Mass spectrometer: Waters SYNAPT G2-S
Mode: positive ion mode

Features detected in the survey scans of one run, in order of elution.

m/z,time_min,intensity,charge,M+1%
156.0418,0.24,8.7e2,-,-
437.8168,0.38,4.4e2,-,-
484.7558,0.38,2.0e2,-,-
266.9143,0.43,3.8e2,-,-
153.9118,0.43,2.9e2,-,-
275.8898,0.51,6.9e2,-,-
131.9515,0.51,2.8e2,-,-
255.8812,0.57,6.2e2,-,-
156.0775,0.71,1.6e3,-,-
123.0560,0.71,1.0e3,-,-
149.0254,0.71,6.7e2,-,-
560.9113,0.76,1.7e3,-,-
161.0955,0.76,1.8e2,-,-
210.1122,0.84,7.5e2,-,-
137.0464,0.84,7.4e2,-,-
355.0685,0.84,7.0e2,-,-
149.0743,0.90,5.5e2,-,-
157.0420,0.90,3.4e2,-,-
217.1058,0.98,5.7e2,-,-
203.2232,1.04,1.5e3,-,-
217.1030,1.04,7.1e2,-,-
225.9131,1.04,5.1e2,-,-
256.9262,1.04,5.0e2,-,-
203.0833,1.04,3.4e2,-,-
329.8440,1.09,1.4e3,-,-
207.9040,1.09,1.3e3,-,-
308.8696,1.09,9.6e2,-,-
241.8821,1.09,8.6e2,-,-
360.8856,1.09,6.3e2,-,-
247.8927,1.09,5.7e2,-,-
470.7939,1.09,5.5e2,-,-
492.7717,1.09,4.6e2,-,-
179.9078,1.09,4.2e2,-,-
242.9239,1.09,3.9e2,-,-
353.8313,1.09,3.9e2,-,-
345.8502,1.09,3.8e2,-,-
246.8593,1.09,3.8e2,-,-
195.8861,1.09,3.6e2,-,-
287.8770,1.09,2.6e2,-,-
273.8943,1.09,2.4e2,-,-
